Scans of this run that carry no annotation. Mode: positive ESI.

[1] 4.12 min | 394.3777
58.889; 4% / 59.063; 100% / 100.112; 4% / 149.022; 5% / 150.026; 6% / 151.025; 8% / 152.034; 5% / 169.037; 6% / 195.039; 8% / 195.121; 10% / 195.128; 3% / 232.983; 9% / 292.997; 2% / 293.013; 10% / 376.364; 4% / 377.310; 5% / 377.332; 8% / 394.380; 31%

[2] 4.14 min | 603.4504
59.063; 9% / 146.983; 1% / 149.073; 1% / 267.269; 1% / 338.306; 4% / 398.377; 1% / 415.335; 20% / 423.310; 1% / 423.331; 1% / 483.302; 1% / 483.336; 3% / 483.357; 1% / 527.387; 11% / 543.276; 1% / 544.339; 3% / 545.400; 7% / 567.396; 1% / 601.484; 1% / 603.451; 100%

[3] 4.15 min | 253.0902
59.063; 37% / 116.968; 61% / 134.977; 5% / 152.987; 3% / 195.036; 100% / 253.088; 10%

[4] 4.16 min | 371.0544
59.064; 16% / 95.090; 2% / 114.958; 2% / 116.969; 27% / 129.055; 3% / 195.036; 61% / 268.264; 5% / 268.947; 5% / 295.001; 3% / 310.982; 4% / 311.003; 6% / 329.005; 8% / 353.051; 1% / 371.056; 100%

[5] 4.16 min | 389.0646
116.968; 33% / 134.978; 5% / 195.036; 100% / 371.053; 20% / 389.067; 6%

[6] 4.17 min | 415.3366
57.036; 3% / 59.064; 7% / 109.103; 5% / 116.966; 4% / 119.082; 6% / 131.065; 3% / 149.072; 9% / 155.066; 2% / 189.018; 3% / 221.084; 8% / 232.982; 9% / 267.275; 4% / 293.004; 5% / 302.142; 3% / 303.083; 12% / 312.905; 6% / 338.305; 27% / 341.308; 11% / 354.908; 3% / 398.246; 16% / 398.306; 9% / 415.336; 100%

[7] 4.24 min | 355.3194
57.074; 1% / 59.063; 7% / 85.103; 5% / 91.057; 1% / 95.092; 6% / 103.074; 5% / 103.085; 3% / 149.133; 2% / 177.167; 6% / 232.982; 16% / 234.895; 4% / 276.912; 2% / 321.328; 3% / 338.340; 48% / 355.317; 100%

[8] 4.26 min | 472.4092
59.063; 75% / 100.111; 47% / 337.240; 22% / 338.249; 32% / 351.254; 11% / 352.260; 100% / 370.272; 23% / 412.297; 12% / 413.256; 6% / 413.280; 48% / 455.262; 31%

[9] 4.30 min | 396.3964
57.074; 5% / 59.063; 37% / 71.087; 4% / 101.060; 8% / 113.133; 6% / 119.071; 2% / 121.030; 3% / 149.023; 100% / 249.075; 7% / 261.149; 10% / 277.035; 5% / 309.041; 9% / 336.324; 5% / 338.335; 4% / 379.212; 46% / 396.395; 23%

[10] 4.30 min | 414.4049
59.063; 100% / 88.074; 3% / 100.111; 2% / 232.981; 4% / 293.004; 2% / 294.014; 7% / 302.138; 2% / 397.291; 2% / 414.407; 69%

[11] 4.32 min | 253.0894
59.063; 42% / 88.938; 4% / 114.952; 3% / 116.969; 81% / 134.978; 5% / 195.036; 100% / 253.090; 8%

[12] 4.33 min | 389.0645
116.968; 30% / 134.979; 4% / 152.989; 2% / 195.036; 100% / 371.054; 19% / 389.064; 7%

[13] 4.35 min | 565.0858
116.967; 3% / 195.035; 25% / 252.960; 3% / 268.948; 2% / 329.008; 12% / 353.052; 3% / 371.055; 100% / 423.378; 2% / 424.386; 8% / 505.286; 4% / 565.083; 13%

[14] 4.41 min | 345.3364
59.064; 33% / 75.044; 3% / 104.993; 5% / 153.065; 13% / 180.982; 9% / 195.034; 17% / 216.029; 8% / 225.013; 8% / 234.043; 5% / 262.980; 7% / 328.081; 100%

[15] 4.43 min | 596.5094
89.063; 2% / 133.083; 3% / 137.128; 2% / 177.112; 2% / 184.076; 5% / 195.036; 4% / 263.241; 12% / 281.247; 2% / 327.198; 2% / 327.213; 2% / 385.370; 2% / 397.353; 4% / 402.191; 6% / 402.378; 1% / 438.311; 4% / 491.353; 4% / 538.374; 1% / 579.455; 3% / 579.483; 21% / 579.513; 9% / 596.507; 100%

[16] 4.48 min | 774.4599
184.073; 12% / 437.324; 14% / 562.423; 2% / 580.432; 100% / 756.555; 15% / 774.458; 19%

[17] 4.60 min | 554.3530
217.018; 100% / 360.321; 6% / 371.098; 3% / 554.353; 25%

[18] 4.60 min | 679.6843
59.063; 4% / 184.072; 5% / 304.306; 7% / 305.313; 12% / 306.312; 9% / 322.324; 8% / 323.319; 16% / 324.327; 12% / 338.347; 22% / 339.345; 80% / 340.348; 100% / 341.088; 10% / 341.106; 7% / 341.351; 82% / 342.099; 10% / 342.114; 4% / 342.352; 17% / 342.374; 7% / 580.416; 4% / 580.431; 17% / 662.546; 4% / 679.677; 90%

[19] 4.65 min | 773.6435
184.073; 36% / 376.287; 13% / 419.315; 14% / 436.308; 100%

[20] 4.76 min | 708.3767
88.077; 12% / 453.117; 1% / 509.186; 2% / 565.242; 2% / 621.308; 17% / 706.104; 1% / 708.376; 100%

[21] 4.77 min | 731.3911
111.092; 62% / 184.073; 17% / 338.352; 1% / 339.287; 5% / 340.285; 2% / 621.299; 2% / 643.279; 4% / 643.314; 2% / 713.599; 3% / 722.929; 6% / 731.390; 100%

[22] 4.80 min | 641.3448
455.130; 3% / 456.127; 3% / 510.189; 2% / 511.188; 11% / 512.193; 16% / 567.253; 5% / 568.255; 16% / 623.313; 5% / 624.317; 100% / 641.343; 17%

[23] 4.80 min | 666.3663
335.175; 2% / 433.155; 2% / 453.124; 3% / 509.184; 10% / 565.244; 9% / 621.308; 89% / 666.365; 100%

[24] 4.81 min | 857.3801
116.968; 2% / 195.036; 19% / 237.083; 100% / 573.481; 2% / 671.501; 5% / 672.504; 47% / 857.381; 43%

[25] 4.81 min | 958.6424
335.177; 2% / 509.182; 10% / 565.247; 10% / 621.307; 100% / 958.640; 41%

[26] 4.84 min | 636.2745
184.081; 25% / 221.151; 22% / 441.299; 16% / 442.295; 68% / 511.180; 25% / 517.283; 26% / 521.456; 100% / 522.934; 34% / 563.223; 18% / 619.284; 9% / 619.472; 19% / 621.311; 56%

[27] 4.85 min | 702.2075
73.049; 2% / 147.065; 2% / 149.045; 2% / 207.032; 4% / 223.064; 14% / 267.001; 13% / 281.053; 18% / 297.084; 9% / 315.094; 2% / 341.019; 32% / 355.070; 66% / 359.029; 3% / 369.234; 2% / 371.101; 62% / 429.089; 47% / 445.120; 44% / 463.127; 2% / 519.136; 4% / 643.290; 38% / 644.295; 30% / 667.172; 14% / 702.211; 100%

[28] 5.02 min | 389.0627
116.968; 31% / 134.979; 4% / 152.989; 2% / 195.036; 100% / 371.054; 19% / 389.066; 6%

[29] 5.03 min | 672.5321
149.074; 4% / 195.036; 2% / 366.337; 15% / 414.299; 3% / 432.313; 6% / 443.366; 100% / 555.417; 39% / 573.428; 32% / 595.414; 3%

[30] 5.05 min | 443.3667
57.073; 2% / 59.064; 4% / 88.078; 2% / 102.041; 2% / 123.115; 4% / 131.063; 3% / 132.053; 4% / 132.064; 2% / 149.072; 16% / 191.181; 2% / 198.962; 3% / 256.998; 2% / 295.291; 3% / 338.994; 13% / 355.301; 3% / 366.337; 35% / 383.007; 3% / 383.334; 2% / 408.256; 2% / 425.337; 1% / 425.379; 12% / 443.367; 100%

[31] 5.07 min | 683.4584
59.063; 53% / 146.982; 7% / 146.989; 9% / 195.034; 23% / 237.097; 11% / 264.272; 11% / 371.055; 36% / 383.240; 35% / 383.253; 9% / 384.240; 8% / 384.258; 14% / 410.267; 14% / 463.856; 15% / 488.957; 15% / 493.389; 48% / 494.387; 76% / 494.403; 100% / 532.327; 16% / 585.448; 11% / 623.314; 12% / 638.282; 6% / 666.495; 18%

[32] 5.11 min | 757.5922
59.062; 3% / 195.027; 1% / 207.997; 5% / 572.481; 7% / 574.450; 6% / 616.485; 3% / 616.515; 4% / 640.521; 9% / 739.522; 7% / 757.593; 100%

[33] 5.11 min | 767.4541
116.967; 9% / 195.035; 72% / 330.278; 4% / 332.279; 4% / 335.116; 3% / 365.318; 2% / 366.334; 10% / 371.038; 3% / 371.060; 3% / 386.294; 3% / 443.363; 77% / 469.055; 3% / 555.414; 32% / 573.418; 30% / 608.552; 2% / 608.575; 16% / 624.370; 2% / 626.557; 4% / 707.444; 14% / 749.529; 8% / 749.630; 4% / 767.453; 100%

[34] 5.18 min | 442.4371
59.062; 100% / 165.091; 4% / 205.117; 2% / 407.294; 2% / 424.380; 2% / 442.437; 83%

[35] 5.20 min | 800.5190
184.073; 13% / 280.262; 4% / 285.243; 48% / 313.273; 45% / 523.470; 100% / 541.481; 44% / 541.542; 9% / 558.491; 5% / 606.444; 7% / 611.484; 3% / 617.521; 4% / 620.562; 3% / 620.604; 3% / 703.546; 6% / 703.576; 6% / 703.611; 5% / 720.555; 68% / 724.561; 4% / 782.561; 5% / 782.609; 6% / 783.540; 3% / 783.562; 7%

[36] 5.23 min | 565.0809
116.968; 3% / 195.037; 25% / 268.950; 5% / 310.993; 5% / 329.009; 12% / 371.054; 100% / 565.077; 8%

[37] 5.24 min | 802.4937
184.074; 28% / 590.454; 3% / 608.463; 100% / 784.578; 12%

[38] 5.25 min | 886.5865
609.519; 12% / 626.521; 4% / 699.532; 10% / 700.532; 16% / 701.538; 100% / 869.547; 4%

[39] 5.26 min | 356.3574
71.084; 1% / 81.072; 1% / 85.103; 1% / 100.114; 4% / 118.120; 1% / 161.097; 1% / 249.180; 2% / 249.201; 1% / 253.143; 3% / 268.263; 5% / 282.278; 6% / 283.262; 22% / 299.298; 2% / 339.338; 20% / 356.359; 100%

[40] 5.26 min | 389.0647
116.968; 27% / 134.978; 4% / 195.036; 100% / 371.054; 18% / 389.064; 6%

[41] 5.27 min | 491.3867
59.064; 75% / 100.112; 19% / 195.041; 8% / 491.394; 100%

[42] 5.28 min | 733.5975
125.003; 2% / 184.073; 44% / 185.076; 2% / 407.182; 3% / 592.504; 5% / 634.484; 6% / 635.479; 2% / 675.544; 100% / 733.595; 26%

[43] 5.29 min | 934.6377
219.175; 1% / 415.175; 14% / 471.238; 18% / 527.300; 28% / 563.228; 9% / 581.238; 18% / 583.362; 8% / 619.290; 11% / 637.300; 26% / 639.424; 9% / 675.352; 17% / 693.362; 38% / 731.414; 26% / 749.424; 55% / 787.479; 7% / 805.487; 21% / 843.539; 5% / 861.549; 9% / 899.600; 4% / 917.607; 3% / 931.639; 2% / 934.634; 100%

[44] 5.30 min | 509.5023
62.061; 3% / 83.088; 12% / 100.113; 81% / 195.045; 18% / 294.943; 4% / 315.160; 29% / 315.284; 4% / 349.345; 2% / 392.397; 11% / 393.370; 13% / 410.394; 88% / 410.416; 9% / 509.503; 100%

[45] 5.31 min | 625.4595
91.055; 3% / 95.087; 2% / 149.074; 5% / 184.071; 4% / 203.180; 3% / 237.085; 5% / 261.130; 3% / 265.252; 3% / 339.289; 33% / 393.306; 2% / 400.354; 4% / 401.339; 6% / 418.371; 14% / 431.105; 2% / 495.396; 100% / 590.434; 2% / 607.450; 40% / 608.457; 5% / 623.511; 2%

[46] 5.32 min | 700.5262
86.095; 3% / 146.982; 10% / 184.074; 19% / 184.083; 3% / 185.075; 5% / 278.247; 8% / 280.263; 100% / 282.279; 61% / 306.281; 62% / 388.265; 8% / 409.265; 3% / 413.281; 3% / 495.432; 11% / 495.452; 4% / 517.420; 43% / 638.450; 8% / 641.411; 78% / 641.452; 7%

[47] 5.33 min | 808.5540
184.075; 4% / 207.998; 5% / 548.539; 15% / 566.547; 19% / 601.504; 4% / 614.476; 3% / 623.500; 100% / 667.518; 7% / 728.596; 17% / 750.588; 3% / 790.531; 2%

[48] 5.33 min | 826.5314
184.072; 14% / 285.239; 4% / 311.258; 28% / 313.274; 37% / 549.486; 100% / 566.549; 9% / 567.496; 21% / 567.542; 8% / 584.521; 4% / 584.561; 14% / 631.445; 4% / 632.444; 11% / 726.606; 3% / 728.583; 4% / 729.595; 14% / 746.577; 46% / 746.637; 5% / 808.582; 17% / 808.620; 5% / 809.511; 3% / 809.556; 10% / 826.533; 33%

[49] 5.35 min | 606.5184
59.064; 6% / 104.106; 7% / 116.970; 9% / 184.076; 100% / 195.037; 50% / 258.110; 9% / 412.043; 16% / 412.426; 33% / 412.440; 8% / 425.391; 24% / 588.429; 28% / 588.456; 9% / 604.484; 9% / 606.521; 33%

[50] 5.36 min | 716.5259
184.074; 10% / 337.282; 2% / 573.486; 100% / 601.525; 2% / 699.485; 12% / 716.525; 41%

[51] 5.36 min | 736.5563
184.073; 23% / 282.279; 5% / 283.281; 3% / 595.466; 4% / 678.505; 100% / 719.540; 5% / 736.557; 19%

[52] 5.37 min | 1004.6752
88.078; 2% / 116.969; 1% / 184.068; 1% / 195.038; 7% / 265.254; 1% / 339.277; 1% / 367.322; 1% / 601.513; 36% / 608.458; 4% / 625.518; 7% / 651.515; 4% / 678.491; 1% / 792.543; 4% / 792.602; 2% / 810.496; 2% / 810.540; 4% / 810.597; 10% / 944.472; 2% / 986.716; 2% / 1001.435; 1% / 1004.678; 100%

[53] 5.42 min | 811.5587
339.289; 6% / 340.293; 5% / 625.518; 11% / 626.521; 100%

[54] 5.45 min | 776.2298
184.072; 7% / 207.033; 3% / 221.086; 1% / 223.063; 6% / 266.998; 7% / 281.050; 18% / 297.082; 6% / 341.018; 18% / 355.070; 44% / 359.024; 1% / 371.100; 42% / 389.111; 2% / 415.036; 4% / 429.089; 22% / 445.119; 25% / 503.108; 15% / 519.134; 5% / 591.529; 4% / 593.450; 2% / 608.467; 5% / 741.195; 18% / 776.230; 100%

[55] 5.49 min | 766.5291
119.089; 3% / 184.074; 14% / 313.267; 6% / 337.279; 8% / 339.290; 18% / 341.303; 5% / 401.191; 4% / 459.259; 5% / 469.257; 6% / 577.505; 8% / 623.503; 100% / 625.522; 9% / 625.544; 4% / 653.437; 6% / 679.511; 7% / 705.498; 5% / 706.434; 30% / 708.553; 3% / 748.511; 3% / 748.534; 8% / 749.492; 9% / 749.521; 12%

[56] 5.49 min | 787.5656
601.518; 12% / 602.521; 100%

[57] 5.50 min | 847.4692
116.968; 4% / 184.073; 2% / 195.036; 63% / 575.498; 3% / 585.524; 2% / 586.527; 2% / 587.527; 9% / 662.612; 5% / 679.507; 2% / 713.591; 3% / 748.546; 3% / 750.583; 79% / 767.573; 2% / 830.550; 11% / 847.472; 100%

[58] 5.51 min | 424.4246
59.063; 100% / 149.021; 3% / 239.150; 7% / 424.428; 38%

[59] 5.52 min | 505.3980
59.063; 68% / 195.037; 13% / 444.997; 6% / 505.399; 100%

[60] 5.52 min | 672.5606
252.270; 4% / 264.269; 48% / 282.279; 5% / 462.460; 3% / 474.464; 13% / 476.480; 2% / 492.476; 45% / 510.488; 7% / 654.527; 100% / 655.446; 13%

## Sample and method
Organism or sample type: Mus musculus
Run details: method: QTOF positive mode; material: sciatic nerve; time: 36 weeks of age; strain: BKS (C57BLKS/J); treatment: high-fat diet (54% kcal lard); genotype: db/+ heterozygote
Title: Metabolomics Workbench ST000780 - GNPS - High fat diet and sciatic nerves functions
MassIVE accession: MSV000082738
